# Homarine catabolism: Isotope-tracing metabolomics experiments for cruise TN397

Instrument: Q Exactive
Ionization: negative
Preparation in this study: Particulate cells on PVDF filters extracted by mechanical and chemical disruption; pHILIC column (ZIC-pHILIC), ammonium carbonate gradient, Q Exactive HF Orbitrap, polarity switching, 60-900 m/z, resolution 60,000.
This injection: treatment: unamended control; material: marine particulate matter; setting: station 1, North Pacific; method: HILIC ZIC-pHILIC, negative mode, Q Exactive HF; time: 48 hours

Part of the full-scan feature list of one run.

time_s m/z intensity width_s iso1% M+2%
155 228.0696 5.4e4 23 - -
156 96.0444 4.5e4 14 - -
157 146.9650 5.6e4 26 - -
158 94.0035 6.0e4 9 - -
158 176.0823 4.3e4 8 - -
159 114.9352 2.0e5 8 - -
159 116.9334 9.5e4 8 - -
159 337.9062 7.9e4 12 - -
159 128.0343 5.9e4 49 - -
159 93.0274 5.4e4 7 - -
160 96.0192 5.1e4 9 - -
160 93.0196 4.7e4 14 - -
161 82.9598 8.7e4 78 - -
161 61.0052 4.9e4 6 - -
162 213.0735 1.3e5 17 - -
162 147.0303 9.3e4 11 - -
162 117.0184 7.1e4 41 - -
162 158.0715 6.9e4 7 - -
162 171.1383 5.9e4 22 - -
162 139.0615 4.7e4 6 - -
162 179.0568 4.7e4 12 - -
162 116.0342 4.5e4 6 - -
162 115.0025 3.8e4 6 - -
163 122.0348 3.4e5 15 - -
163 68.0242 7.6e4 21 - -
164 225.0890 9.5e4 14 - -
164 112.0141 6.4e4 39 - -
164 121.0590 6.2e4 12 - -
165 61.0368 8.4e4 18 - -
165 110.0712 5.1e4 11 - -
166 61.0015 3.7e5 5 - -
166 203.0932 4.9e4 19 - -
167 71.0126 7.3e4 29 - -
167 228.0888 5.4e4 28 - -
168 214.0809 8.8e4 6 - -
168 201.0888 5.1e4 16 - -
168 211.9114 7.6e4 9 - -
168 188.0572 5.9e4 21 - -
168 212.2356 5.9e4 9 - -
168 157.0113 5.5e4 31 - -
168 61.9694 5.3e4 8 - -
168 249.1781 5.2e4 9 - -
168 141.0659 4.4e4 7 - -
169 99.0552 7.3e4 7 - -
170 104.0243 1.5e5 5 - -
170 98.0348 1.1e5 6 - -
170 119.0352 7.1e4 33 - -
171 61.0046 7.3e4 16 - -
171 115.0057 3.8e4 18 - -
172 61.0025 1.3e5 6 - -
172 132.0194 3.7e4 10 - -
173 61.0102 5.7e4 18 - -
173 178.0614 4.1e4 7 - -
174 94.0035 5.7e4 12 - -
174 99.0439 4.7e4 15 - -
175 115.0389 2.6e5 28 - -
175 214.0799 1.1e5 22 - -
175 133.9907 9.7e4 30 - -
175 238.1276 7.1e4 66 - -
177 176.0823 5.6e4 8 - -
177 203.0932 5.6e4 4 - -
177 193.0725 4.8e4 26 - -
179 117.0546 4.9e4 6 - -
182 215.0094 4.1e4 5 - -
183 176.0936 4.9e4 10 - -
184 293.1763 6.9e4 43 - -
185 61.0271 1.2e5 25 - -
185 289.0931 7.9e4 25 - -
186 172.0621 2.8e5 7 - -
186 135.0666 2.7e5 8 - -
186 185.0826 1.4e5 7 - -
186 133.0397 1.3e5 15 - -
186 173.0454 1.3e5 18 - -
186 158.0715 1.2e5 12 - -
186 117.0192 1.1e5 6 - -
186 216.0888 9.7e4 7 - -
186 155.0354 9.1e4 13 - -
186 210.0781 8.9e4 7 - -
186 149.0824 8.7e4 7 - -
186 147.0303 8.3e4 6 - -
186 203.0933 7.8e4 6 - -
186 174.0665 7.8e4 10 - -
186 117.0447 7.7e4 9 - -
186 204.0886 7.5e4 18 - -
186 110.0236 6.7e4 48 - -
186 191.0566 5.4e4 21 - -
186 126.0297 5.2e4 8 - -
186 179.0568 4.6e4 11 - -
186 149.0540 4.1e4 8 - -
187 125.0346 3.0e5 19 - -
187 93.0446 9.1e4 24 - -
187 176.0571 6.8e4 23 - -
187 80.0242 6.2e4 17 - -
187 99.0552 4.6e4 14 - -
187 85.0031 4.5e4 8 - -
187 129.0296 3.8e4 13 - -
188 61.0368 6.9e4 8 - -
190 79.9562 4.5e4 7 - -
190 96.9837 4.8e4 20 - -
192 248.7659 8.3e4 14 - -
192 249.1779 6.9e4 14 - -
192 473.2830 5.3e4 5 - -
192 213.0887 9.2e4 6 - -
192 199.1699 6.6e4 43 - -
192 194.9096 4.0e4 7 - -
193 249.9701 2.2e5 318 - -
193 61.0430 5.9e4 9 - -
193 192.9129 5.8e4 8 - -
194 171.1383 6.0e4 33 - -
195 76.9868 4.5e5 7 - -
195 123.0665 1.7e5 14 - -
195 146.0351 1.3e5 14 - -
195 112.0505 8.9e4 13 - -
195 211.0733 7.4e4 10 - -
195 176.0822 7.2e4 13 - -
195 94.0035 7.1e4 6 - -
195 203.0933 6.0e4 16 - -
195 157.0113 5.7e4 23 - -
195 239.1128 4.9e4 83 - -
195 143.0704 3.8e4 11 - -
196 205.0721 4.9e4 9 - -
197 213.0889 1.1e5 7 - -
197 200.0937 1.1e5 10 - -
197 115.0291 8.8e4 21 - -
197 147.0555 5.6e4 6 - -
197 154.0613 4.9e4 10 - -
198 61.0010 4.5e5 13 - -
198 90.0086 3.9e5 11 - -
198 162.0665 2.6e5 13 - -
198 116.0243 2.5e5 12 - -
198 160.0620 1.4e5 14 - -
198 119.0353 1.2e5 9 - -
198 225.0890 1.1e5 11 - -
198 109.0508 1.1e5 14 - -
198 134.0588 1.0e5 9 - -
198 121.0590 9.5e4 11 - -
198 155.0353 8.6e4 13 - -
198 146.0462 7.1e4 25 - -
198 116.9333 6.6e4 9 - -
198 147.0302 5.7e4 11 - -
198 134.0543 5.6e4 6 - -
198 96.0444 5.3e4 5 - -
198 191.0570 5.1e4 12 - -
198 226.9577 5.1e4 6 - -
198 141.0660 5.0e4 8 - -
198 150.0300 4.8e4 8 - -
198 148.0701 4.5e4 7 - -
198 108.0322 4.2e4 17 - -
199 160.9718 8.5e4 10 - -
199 115.0137 5.2e4 14 - -
200 473.2828 6.8e4 11 - -
200 113.0233 6.2e4 20 - -
200 139.0616 4.3e4 9 - -
200 222.9697 4.0e4 9 - -
201 211.9116 6.0e4 12 - -
201 249.0459 4.5e4 40 - -
202 183.0670 8.8e4 12 - -
202 93.0276 7.5e4 41 - -
202 169.0512 5.5e4 9 - -
203 110.9746 1.7e5 15 - -
203 76.0028 1.1e5 38 - -
203 311.1689 5.5e4 10 - -
203 249.0980 4.9e4 11 - -
204 126.0299 5.7e4 10 - -
204 85.0031 5.5e4 5 - -
204 122.0237 1.3e5 15 - -
204 226.9545 4.0e4 7 - -
205 84.9500 2.1e5 10 - -
205 93.0195 7.0e4 26 - -
205 124.0388 4.4e4 5 - -
206 206.0461 4.3e4 8 - -
207 61.0268 8.3e4 8 - -
207 125.0711 6.0e4 27 - -
208 61.0175 3.9e5 5 - -
208 178.0264 9.4e4 26 - -
208 61.0367 8.5e4 22 - -
210 61.0055 8.5e4 6 - -
210 157.0113 6.2e4 42 - -
211 109.9409 7.5e4 57 - -
212 228.0886 6.6e4 38 - -
212 199.1699 5.8e4 39 - -
212 170.0466 4.1e4 10 - -
213 122.0349 4.6e5 15 - -
213 90.0086 4.0e5 14 - -
213 135.0666 2.3e5 24 - -
213 84.0191 1.8e5 8 - -
213 160.0507 1.5e5 15 - -
213 213.0892 1.1e5 10 - -
213 80.0242 7.8e4 23 - -
213 91.0389 6.3e4 112 - -
213 112.0393 5.4e4 42 - -
213 226.9518 3.8e4 10 - -
214 135.0553 2.3e5 9 - -
214 196.0624 8.8e4 11 - -
214 211.0733 8.1e4 16 - -
214 243.0998 7.0e4 8 - -
214 143.0354 7.0e4 27 - -
214 176.0934 6.2e4 11 - -
214 149.0824 6.1e4 11 - -
214 193.0726 5.9e4 17 - -
214 158.0352 5.6e4 6 - -
214 134.0544 5.3e4 8 - -
214 132.0385 5.2e4 9 - -
214 255.0997 4.6e4 9 - -
214 215.0094 4.2e4 5 - -
214 155.0011 5.6e4 9 - -
215 117.0910 6.5e4 27 - -
215 158.0544 4.8e4 10 - -
216 87.0075 2.7e5 36 - -
216 213.0734 1.4e5 6 - -
216 112.0141 9.4e4 16 - -
216 164.0457 8.6e4 29 - -
216 188.0571 8.6e4 12 - -
216 112.0505 7.6e4 11 - -
216 139.9371 7.6e4 79 - -
216 126.0299 7.3e4 25 - -
216 96.0444 6.6e4 12 - -
216 176.0823 6.4e4 15 - -
216 61.0430 6.2e4 11 - -
216 93.0276 5.8e4 27 - -
216 110.0237 5.8e4 7 - -
216 123.0301 5.5e4 7 - -
216 139.0615 5.3e4 7 - -
216 205.0720 4.8e4 20 - -
216 227.2016 4.8e4 25 - -
217 115.0051 4.8e4 5 - -
218 103.0389 2.6e5 23 - -
218 161.0460 1.5e5 15 - -
218 214.0803 1.2e5 35 - -
218 93.0446 9.6e4 24 - -
218 201.0889 7.6e4 40 - -
218 126.0662 5.4e4 11 - -
218 178.0725 4.9e4 19 - -
218 248.9013 3.9e4 5 - -
219 151.0504 5.3e4 7 - -
219 119.0433 5.2e4 18 - -
220 249.0980 4.1e4 9 - -
221 111.0077 6.9e4 38 - -
221 228.0696 6.8e4 34 - -
221 293.1763 6.0e4 47 - -
222 249.1775 6.2e4 5 - -
223 115.0389 4.1e5 25 - -
223 248.7657 7.7e4 9 - -
224 89.0133 2.3e5 27 - -
225 117.0193 8.2e4 7 - -
225 100.0029 7.4e4 57 - -
225 61.0359 1.3e5 44 - -
225 214.0796 8.1e4 24 - -
226 134.0713 2.5e5 19 - -
226 161.0824 1.7e5 8 - -
226 213.0890 1.3e5 7 - -
226 134.0588 1.0e5 13 - -
226 146.0463 9.4e4 15 - -
226 201.0777 8.4e4 36 - -
226 164.0457 8.1e4 7 - -
226 187.0732 7.5e4 51 - -
226 146.0544 7.5e4 23 - -
226 119.0479 6.0e4 9 - -
226 112.0392 5.6e4 6 - -
226 154.0613 5.4e4 15 - -
226 229.0843 4.4e4 13 - -
227 133.0397 1.3e5 31 - -
227 169.0511 7.5e4 13 - -
227 110.0712 6.4e4 17 - -
227 193.0726 4.7e4 12 - -
228 129.0183 1.8e5 23 - -
228 113.0233 4.8e4 21 - -
229 99.0076 5.5e4 15 - -
230 256.2363 1.6e5 209 - -
230 187.1082 5.9e4 23 - -
231 61.0270 1.2e5 41 - -
231 182.9962 1.0e5 16 - -
232 133.0590 1.3e5 19 - -
232 119.0240 1.3e5 6 - -
232 139.0503 7.8e4 21 - -
232 147.0302 7.6e4 29 - -
232 196.0623 7.3e4 19 - -
232 117.0194 6.8e4 11 - -
232 125.0710 5.9e4 14 - -
232 137.0540 5.3e4 25 - -
232 205.0721 4.7e4 11 - -
232 137.0711 4.7e4 7 - -
234 248.7660 7.6e4 6 - -
234 99.0553 3.9e4 8 - -
235 163.0757 9.8e4 6 - -
235 211.0971 9.2e4 6 - -
235 215.0926 7.6e4 6 - -
235 105.9823 5.5e4 5 - -
235 159.0301 4.4e4 9 - -
235 134.0462 6.4e4 29 - -
236 242.1044 4.8e4 10 - -
237 221.1544 7.9e4 27 - -
237 103.0389 4.7e4 13 - -
238 172.9572 1.2e5 39 - -
238 336.3276 7.4e4 77 - -
238 249.0449 5.1e4 17 - -
239 61.0361 9.3e4 16 - -
239 239.1398 7.5e4 96 - -
239 78.9657 5.6e4 12 - -
239 235.9532 4.0e4 6 - -
240 61.0034 8.2e4 10 - -
240 239.1127 4.5e4 12 - -
242 204.0885 9.9e4 26 - -
242 188.0572 6.0e4 6 - -
244 213.0734 9.7e4 25 - -
244 117.0546 5.9e4 6 - -
246 61.0430 5.6e4 5 - -
246 128.0343 7.2e4 94 - -
246 473.2828 4.0e4 5 - -
248 143.0354 8.3e4 9 - -
248 72.0160 7.9e4 16 - -
249 138.0663 4.6e5 15 - -
249 186.0779 4.2e5 36 - -
249 177.0775 4.0e5 15 - -
249 175.0618 3.9e5 25 - -
249 108.0192 3.8e5 47 - -
249 134.0713 3.4e5 32 - -
249 135.0666 3.0e5 15 - -
249 121.0396 2.9e5 17 - -
249 84.0191 2.6e5 8 - -
249 123.0665 2.4e5 15 - -
249 161.0824 2.4e5 36 - -
249 98.0348 2.2e5 5 - -
249 104.0243 2.1e5 16 - -
249 148.0620 2.0e5 6 - -
249 162.0777 2.0e5 25 - -
249 190.0728 2.0e5 15 - -
249 135.0554 1.9e5 11 - -
249 165.0774 1.8e5 13 - -
249 216.0888 1.8e5 10 - -
249 152.0457 1.8e5 16 - -
249 140.0456 1.7e5 20 - -
249 200.0937 1.6e5 29 - -
249 120.0192 1.6e5 16 - -
249 85.0395 1.6e5 5 - -
249 137.0459 1.6e5 15 - -
249 151.0616 1.5e5 5 - -
249 187.0618 1.5e5 18 - -
249 94.0399 1.4e5 24 - -
249 139.0503 1.3e5 12 - -
249 199.0733 1.2e5 6 - -
249 164.0457 1.2e5 15 - -
249 149.0824 1.2e5 9 - -
249 94.0035 1.2e5 8 - -
249 112.0393 1.1e5 29 - -
249 146.0462 9.9e4 29 - -
249 191.0571 9.9e4 5 - -
249 93.0447 9.1e4 7 - -
249 117.0447 8.9e4 33 - -
249 176.0822 8.7e4 13 - -
249 61.0045 8.5e4 38 - -
249 154.0613 8.4e4 5 - -
249 150.0300 8.3e4 29 - -
249 205.0720 8.2e4 8 - -
249 126.0299 8.1e4 20 - -
249 159.0303 8.0e4 9 - -
249 101.0345 8.0e4 29 - -
249 96.0443 7.6e4 16 - -
249 99.0553 6.1e4 10 - -
250 160.0508 1.5e5 19 - -
250 61.0365 6.1e4 6 - -
251 90.0086 4.2e5 36 - -
251 61.0273 1.2e5 5 - -
251 214.0803 9.1e4 29 - -
251 155.0354 9.1e4 26 - -
251 210.0783 8.9e4 8 - -
251 176.0571 8.5e4 74 - -
252 62.0124 1.1e5 16 - -
252 174.0666 8.7e4 15 - -
252 132.0386 4.8e4 10 - -
253 146.9650 1.8e5 20 - -
253 273.0764 1.2e5 16 - -
254 227.1049 8.3e4 13 - -
255 62.9842 2.3e5 16 - -
255 110.0429 1.5e5 15 - -
255 61.9783 1.2e5 17 - -
255 211.9462 6.8e4 7 - -
255 116.9333 6.3e4 120 - -
256 112.0505 1.2e5 9 - -
256 95.0603 1.1e5 18 - -
256 201.0888 9.8e4 17 - -
256 243.0999 9.6e4 10 - -
256 95.9749 9.2e4 32 - -
256 187.0731 8.8e4 24 - -
256 188.0572 8.5e4 16 - -
256 110.0712 7.4e4 27 - -
256 93.0195 7.4e4 24 - -
256 158.0351 5.2e4 12 - -
256 200.0573 5.0e4 13 - -
256 157.0511 4.6e5 37 - -
256 102.0549 2.1e5 307 - -
256 160.0620 2.0e5 25 - -
256 198.0780 1.9e5 36 - -
256 129.0183 1.8e5 23 - -
256 174.0778 1.5e5 16 - -
256 213.0891 1.3e5 15 - -
256 156.0558 9.1e4 30 - -
256 157.0114 6.4e4 23 - -
256 147.0303 6.3e4 12 - -
256 124.0343 5.2e4 25 - -
